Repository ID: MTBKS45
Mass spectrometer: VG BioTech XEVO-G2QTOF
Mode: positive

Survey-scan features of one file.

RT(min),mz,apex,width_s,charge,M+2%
1.38,182.031,1.2e3,3,1,-
1.38,302.137,8.6e2,2,-,-
1.39,344.083,8.1e2,3,1,-
1.42,169.036,1.6e3,5,1,-
1.44,150.058,6.7e2,4,-,-
1.44,158.963,7.3e2,2,-,-
1.45,310.092,7.4e2,1,-,-
1.48,310.094,9.5e2,1,1,-
1.54,233.060,1.3e3,5,-,-
1.54,309.095,3.5e3,7,-,-
1.54,162.022,1.1e3,5,-,-
1.55,308.092,2.3e4,8,-,-
1.55,310.091,1.8e3,4,-,-
1.55,175.119,7.0e2,2,-,-
1.56,179.049,3.0e3,7,-,-
1.65,175.119,6.7e2,7,-,-
1.67,158.961,8.0e2,16,-,-
1.68,141.959,8.8e2,3,-,-
1.73,411.010,7.4e2,3,-,-
1.73,396.053,1.0e3,3,-,-
1.74,438.055,8.7e2,2,-,-
1.74,196.046,1.7e4,3,1,12
1.74,325.077,7.5e2,1,-,-
1.74,358.099,1.1e4,2,1,13
1.74,795.147,1.7e3,1,-,-
1.74,146.063,1.5e3,2,1,-
1.74,128.053,8.8e2,2,-,-
1.74,132.048,8.7e2,2,-,-
1.75,396.057,1.2e3,2,1,-
1.76,360.100,7.8e2,1,-,-
1.76,332.135,2.9e3,2,1,5
1.78,158.962,8.6e2,2,-,-
1.78,241.156,7.4e2,5,-,-
1.80,130.050,9.2e2,3,1,-
1.81,183.085,1.2e3,2,-,-
1.82,165.055,3.6e3,3,1,-
1.82,136.075,1.8e3,2,-,-
1.82,182.081,8.1e3,3,-,-
1.83,231.085,7.5e2,2,-,-
1.83,307.083,1.2e3,3,-,-
1.84,470.108,1.8e3,2,-,-
1.84,145.049,1.7e3,3,-,-
1.84,127.039,1.2e3,2,-,-
1.84,163.061,9.2e2,2,1,-
1.85,247.059,6.8e2,1,-,-
1.85,241.156,8.8e2,6,-,-
1.86,121.065,1.4e3,2,-,-
1.88,121.068,7.6e2,1,-,-
1.90,133.105,1.0e3,3,-,-
1.93,372.115,1.3e3,3,1,-
1.93,160.079,7.5e2,2,1,-
1.93,210.062,1.8e3,3,-,-
1.97,132.102,1.5e4,3,1,1
2.03,180.088,2.3e3,2,-,-
2.03,314.182,7.5e2,2,-,-
2.03,342.141,7.7e2,2,-,-
2.06,254.163,1.1e3,3,-,-
2.08,124.040,9.0e2,2,1,-
2.10,306.102,4.5e3,2,1,-
2.12,146.061,1.1e3,3,-,-
2.19,286.141,1.1e3,3,-,-
2.19,209.046,1.4e3,3,-,-
2.20,180.066,8.2e2,3,-,-
2.20,226.073,4.4e3,3,1,-
2.21,164.071,7.6e2,2,1,-
2.22,210.077,2.2e3,2,1,-
2.25,146.064,2.5e3,3,1,-
2.28,138.055,9.3e2,3,-,-
2.30,291.085,8.1e2,3,1,-
2.31,358.089,7.6e2,1,-,-
2.34,454.171,1.1e3,2,1,-
2.35,121.084,2.0e3,3,-,-
2.35,166.087,3.2e4,3,-,-
2.35,131.049,1.4e3,2,1,-
2.35,149.060,1.3e3,3,-,-
2.35,120.081,1.8e4,3,-,-
2.36,167.090,3.8e3,3,1,-
2.36,485.214,2.4e3,3,-,-
2.38,240.052,6.3e3,3,1,3
2.39,384.115,9.4e2,3,-,-
2.40,112.076,7.2e2,3,-,-
2.42,158.082,3.1e3,5,-,-
2.42,365.193,9.7e2,4,1,-
2.43,358.091,1.5e3,7,-,-
2.45,127.039,1.3e3,3,-,-
2.45,231.051,1.5e3,3,-,-
2.45,312.130,1.2e3,2,-,-
2.46,333.059,1.5e3,2,-,-
2.47,225.077,1.6e3,2,-,-
2.49,206.046,1.1e3,2,1,-
2.49,220.119,3.2e3,2,1,-
2.53,225.077,1.3e3,3,-,-
2.54,192.143,1.3e3,2,1,-
2.55,310.167,7.6e2,2,-,-
2.57,158.083,7.2e2,2,-,-
2.59,392.102,9.5e2,2,1,-
2.60,188.111,9.0e2,2,1,-
2.61,400.146,7.5e2,1,-,-
2.61,238.094,1.1e3,3,-,-
2.77,158.962,1.7e3,24,1,-
2.83,188.071,1.1e4,2,1,2
2.83,205.098,4.9e3,3,1,-
2.84,536.125,7.8e2,1,-,-
2.85,342.105,5.7e3,3,1,-
2.85,324.094,3.2e3,3,1,9
2.85,114.037,1.1e3,3,-,-
2.86,180.052,7.2e3,3,1,13
2.86,162.041,3.2e3,3,1,-
2.86,132.048,2.5e3,3,1,-
2.86,374.077,7.4e2,2,-,-
2.87,395.016,9.6e2,4,-,-
3.02,404.156,9.7e2,2,1,-
3.02,208.069,1.4e3,2,-,-
3.02,425.086,1.3e3,2,-,-
3.03,440.045,7.0e2,1,-,-
3.03,225.077,3.9e3,2,-,-
3.04,202.127,3.9e3,3,1,6
3.04,184.116,6.7e2,2,-,-
3.04,252.110,5.6e3,3,1,-
3.04,414.162,3.7e3,2,-,-
3.07,422.025,7.0e2,3,-,-
3.07,207.063,1.2e4,5,-,-
3.07,369.113,3.6e3,3,1,8
3.07,130.065,2.7e3,3,1,-
3.07,208.063,1.8e3,3,-,-
3.07,277.166,7.6e2,3,-,-
3.14,111.020,6.7e2,1,-,-
3.17,186.957,7.2e2,6,-,-
3.18,353.136,1.3e3,2,1,-
3.25,440.148,9.4e2,2,-,-
3.25,422.138,7.5e2,2,-,-
3.26,207.065,2.5e3,3,-,-
3.26,353.134,2.3e3,2,1,-
3.36,441.045,6.6e2,2,-,-
3.36,440.040,8.6e2,3,-,-
3.36,175.039,9.7e2,2,1,-
3.36,226.078,9.3e2,1,-,-
3.37,207.066,1.9e4,3,1,-
3.37,224.070,1.2e3,3,-,-
3.37,225.077,7.4e3,3,1,-
3.37,425.085,1.7e3,3,1,-
3.38,386.121,9.7e2,2,-,-
3.39,538.192,1.0e3,4,1,-
3.40,425.081,6.7e2,0,-,-
3.41,207.142,6.8e2,1,-,-
3.43,194.068,9.2e2,2,-,-
3.43,194.066,9.9e2,1,-,-
3.43,189.127,7.6e2,2,-,-
3.43,207.139,1.5e3,2,1,-
3.44,193.126,1.9e3,2,-,-
3.44,182.064,7.2e2,2,-,-
3.45,209.155,1.0e3,2,-,-
3.45,186.956,6.8e2,4,-,-
3.46,209.153,8.1e2,1,-,-
3.47,425.085,6.9e2,1,1,10
3.47,404.159,6.9e2,1,-,-
3.49,400.123,7.3e2,1,-,-
3.50,399.123,4.2e3,3,-,-
3.50,237.070,5.4e3,3,1,-
3.50,160.076,4.3e3,2,1,-
3.51,400.126,1.0e3,1,-,-
3.53,233.088,7.9e2,1,-,-
3.53,354.119,2.6e3,3,-,-
3.54,355.122,6.8e2,3,-,-
3.55,233.085,1.1e3,2,-,-
3.55,209.154,1.3e3,3,-,-
3.55,189.128,8.1e2,3,-,-
3.55,149.097,8.1e2,2,1,-
3.55,425.156,8.8e2,1,1,-
3.56,207.139,6.6e3,3,1,-
3.56,425.159,1.0e3,2,1,-
3.56,225.151,8.6e2,2,-,-
3.56,387.200,7.1e2,1,-,-
3.57,432.267,9.7e2,1,-,-
3.57,225.149,9.6e2,2,-,-
3.57,191.144,9.5e2,3,-,-
3.64,207.066,4.1e3,3,1,-
3.64,354.119,3.3e3,3,-,-
3.64,110.020,6.7e2,2,-,-
3.64,353.172,1.1e3,2,1,-
3.65,160.076,2.7e3,2,-,-
3.65,355.121,7.1e2,2,-,-
3.65,191.144,6.7e2,3,-,-
3.67,209.155,1.9e3,3,-,-
3.68,235.182,4.7e4,3,1,2
3.70,218.104,9.6e2,3,-,-
3.71,111.021,7.7e2,2,-,-
3.71,172.097,3.0e3,3,-,-
3.76,443.300,1.2e3,2,1,6
3.77,231.051,7.4e2,3,-,-
3.78,340.161,7.9e2,3,-,-
3.80,315.136,6.6e2,2,1,-
3.85,425.158,7.3e2,1,-,-
3.85,207.139,1.8e3,2,-,-
3.85,310.144,8.1e2,1,2,-
3.86,189.128,6.8e2,3,-,-
3.87,111.020,7.0e2,13,-,-
3.95,186.957,8.8e2,21,-,-
4.00,225.150,2.6e3,3,-,-
4.00,399.123,2.0e3,2,-,-
4.00,165.128,1.6e3,3,-,-
4.00,189.128,7.8e2,3,-,-
4.00,207.139,4.8e3,3,-,-
4.00,183.138,7.2e2,3,-,-
4.01,237.070,2.7e3,3,1,4
4.01,160.076,2.7e3,3,1,-
4.01,208.143,8.5e2,3,-,-
4.01,130.065,1.1e3,2,1,-
4.02,205.043,6.9e2,3,-,-
4.06,186.957,8.4e2,3,-,-
4.12,186.958,6.7e2,3,-,-
4.15,355.118,6.9e2,2,-,-
4.17,111.020,8.8e2,10,-,-
4.18,110.020,8.2e2,7,-,-
4.20,186.957,8.9e2,4,-,-
4.24,341.086,2.0e3,3,-,-
4.24,209.072,1.1e3,3,-,-
4.24,225.077,4.0e3,3,1,-
4.24,340.079,4.3e3,3,-,-
4.24,358.114,1.1e3,2,-,-
4.25,207.066,5.7e4,3,1,2
4.25,323.078,1.3e3,2,-,-
4.25,1075.164,7.2e2,1,1,30
4.25,175.039,3.7e3,3,-,-
4.25,379.043,2.5e3,3,-,-
4.25,182.191,2.2e3,3,-,-
4.25,679.147,6.9e2,2,1,-
4.26,647.126,4.6e3,8,1,12
4.26,735.087,8.3e2,3,-,-
4.26,517.135,7.4e2,2,-,-
4.26,517.128,7.8e2,1,-,-
4.27,517.134,8.1e2,1,-,-
4.28,648.126,1.3e3,2,-,-
4.28,469.182,2.0e3,3,1,-
4.28,335.160,7.1e2,2,-,-
4.28,239.093,9.9e2,2,-,-
4.29,436.181,6.6e2,2,-,-
4.29,457.111,7.2e2,2,-,-
4.29,379.097,9.7e2,3,-,-
4.29,573.270,7.1e2,2,1,-
4.31,648.139,8.1e2,1,-,-
4.31,353.172,1.3e3,2,-,-
4.31,335.162,1.3e3,2,1,-
4.32,648.129,1.2e3,4,-,-
4.32,386.146,7.2e2,2,-,-
4.32,379.043,2.7e3,3,1,17
4.32,358.115,2.6e3,3,-,-
4.32,341.087,1.4e3,3,-,-
4.32,435.025,9.0e2,3,-,-
4.32,735.090,6.7e2,2,-,-
4.32,358.113,2.8e3,1,-,-
4.32,325.057,1.2e3,7,-,-
4.33,359.118,7.8e2,1,1,-
4.33,517.136,7.0e2,2,-,-
4.41,110.020,8.6e2,7,-,-
4.42,114.038,1.5e3,2,1,8
4.42,178.036,2.3e3,2,-,-
4.43,217.108,7.8e2,3,-,-
4.45,335.060,7.4e2,1,-,-
4.46,559.207,7.2e2,2,-,-
4.46,335.063,7.4e2,2,-,-
4.47,207.139,9.5e2,3,-,-
4.47,191.144,9.4e2,1,-,-
4.48,191.147,7.1e2,1,-,-
4.50,237.115,8.4e2,2,-,-
4.52,186.957,8.2e2,9,-,-
4.62,209.154,7.9e2,3,-,-
4.63,237.113,9.4e2,1,-,-
4.63,133.102,7.8e2,2,-,-
4.63,191.144,1.3e3,2,-,-
4.66,465.093,1.2e3,0,-,-
4.67,576.181,7.4e2,2,-,-
4.67,466.100,9.7e2,2,1,-
4.68,465.098,3.8e3,3,-,-
4.68,207.066,7.4e2,2,-,-
4.69,575.178,2.1e3,3,-,-
4.69,222.099,8.5e2,2,-,-
4.71,110.021,7.4e2,1,-,-
4.78,112.017,7.2e2,2,-,-
4.91,110.020,1.1e3,7,-,-
4.93,207.066,8.1e2,3,-,-
4.94,369.118,2.2e3,3,-,-
4.95,202.125,8.6e2,1,-,-
4.95,191.143,7.1e2,3,-,-
4.96,209.154,6.7e2,2,1,-
4.97,202.127,9.3e2,3,-,-
5.03,439.197,1.2e3,2,-,-
5.04,421.187,7.5e2,1,-,-
5.04,457.207,8.9e2,3,1,11
5.04,191.144,1.6e3,3,1,-
5.11,619.277,1.8e3,3,1,12
5.11,619.290,6.6e2,3,-,-
5.13,635.270,7.1e2,2,-,-
5.15,130.966,7.4e2,10,-,-
5.17,171.150,6.7e2,1,-,-
5.25,186.957,1.1e3,28,-,-
5.28,336.109,1.5e3,2,-,-
5.30,236.113,1.5e3,1,-,-
5.31,236.116,2.1e3,3,1,-
5.37,112.018,7.5e2,3,-,-
5.39,130.967,7.6e2,7,-,-
5.43,186.957,1.2e3,12,-,-
5.45,179.107,8.2e2,3,-,-
5.46,161.096,1.1e3,3,1,-
5.47,543.209,2.6e3,2,1,5
5.47,525.198,2.3e3,3,-,-
5.47,191.144,2.2e3,3,1,-
5.48,526.203,7.4e2,3,1,-
5.48,596.119,7.2e2,1,-,-
5.62,186.955,1.1e3,1,-,-
5.75,186.957,1.1e3,9,-,-
5.83,112.018,8.2e2,1,-,-
5.87,186.956,1.4e3,3,-,-
5.89,130.966,7.4e2,7,-,-
6.20,130.966,7.8e2,4,-,-
6.36,130.966,7.6e2,4,-,-
6.59,158.962,3.5e3,234,-,-
6.83,130.966,8.3e2,9,-,-
7.07,228.196,8.0e2,6,-,-
7.13,112.018,1.3e3,24,-,-
7.32,214.090,1.6e3,4,1,-
7.48,288.290,6.6e2,3,-,-
7.75,182.985,7.3e2,1,-,-
7.80,130.966,6.8e2,9,-,-
8.13,184.986,7.3e2,3,-,-
8.16,186.957,1.0e3,4,-,-
8.23,182.986,6.6e2,5,-,-
8.28,186.957,1.2e3,26,-,-
8.42,110.020,2.3e3,104,-,-
8.49,184.985,7.3e2,4,-,-
8.54,184.985,8.5e2,2,-,-
8.61,219.175,8.6e2,1,-,-
8.66,219.175,1.3e3,5,-,-
8.68,186.957,1.1e3,5,-,-
8.72,111.521,7.1e2,3,-,-
8.74,182.985,6.9e2,1,-,-
8.78,186.957,1.0e3,24,-,-
8.84,182.986,6.7e2,2,-,-
8.99,354.286,1.1e3,5,-,-
9.00,182.984,6.6e2,3,1,-
9.02,184.985,8.8e2,7,-,-
9.04,111.521,8.9e2,3,-,-
9.09,182.985,6.9e2,1,-,-
9.10,184.987,6.6e2,1,-,-
9.19,186.957,9.2e2,9,-,-
9.27,111.521,7.6e2,1,-,-
9.43,200.201,1.8e3,4,-,-
9.54,186.958,1.1e3,1,-,-
9.64,111.521,7.8e2,4,-,-
9.75,111.521,8.6e2,3,-,-
9.76,186.957,6.8e2,7,-,-
9.79,204.139,1.1e3,4,-,-
9.82,111.521,9.3e2,3,-,-
10.08,111.521,1.0e3,8,-,-
10.18,223.989,6.9e2,3,1,-
10.24,281.175,8.5e2,3,1,-
10.24,297.148,7.0e2,2,-,-
10.25,129.054,1.5e3,3,-,-
10.25,111.044,6.8e2,2,-,-
10.25,185.118,1.2e3,3,-,-
10.25,259.191,2.1e3,2,1,-
10.25,281.172,8.2e2,3,-,-
10.26,223.989,8.8e2,5,-,-
10.38,223.989,9.3e2,5,-,-
10.42,279.160,7.5e2,2,-,-
10.42,182.965,8.1e2,1,-,-
10.42,149.024,3.8e3,3,1,-
10.43,279.163,7.4e2,1,1,-
10.43,317.115,6.7e2,2,-,-
10.45,158.962,7.2e2,1,-,-
10.46,113.017,7.6e2,2,-,-
10.46,186.982,7.5e2,4,-,-
10.48,182.962,9.5e2,5,-,-
10.54,195.993,8.0e2,6,-,-
10.58,186.982,7.7e2,4,1,-
10.58,195.996,7.4e2,2,-,-
10.62,139.988,9.1e2,17,-,-
10.63,111.521,1.2e3,10,-,-
10.64,112.518,7.9e2,4,-,-
10.64,186.981,7.0e2,6,1,18
10.65,195.993,1.0e3,8,1,-
10.65,111.020,8.2e3,73,-,-
10.65,184.986,2.0e3,10,-,-
10.66,182.962,1.2e3,13,-,-
10.66,112.018,3.6e3,46,-,-
10.68,223.989,1.5e3,16,-,-
10.81,184.986,9.4e2,6,-,-
10.82,111.522,7.5e2,1,-,-
10.89,570.597,9.8e2,2,1,-
10.89,639.283,1.7e3,3,1,-
10.89,692.619,1.0e3,1,1,-
10.90,111.117,1.3e3,2,-,-
10.90,199.171,2.2e3,2,1,-
10.91,403.232,1.1e3,3,1,-
10.91,170.096,7.3e2,1,-,-
10.92,598.629,2.1e3,1,1,-
10.92,329.160,7.2e2,2,-,-
10.93,608.258,1.5e3,2,1,-
10.94,607.256,4.3e3,2,-,-
10.94,606.247,1.1e3,2,-,-
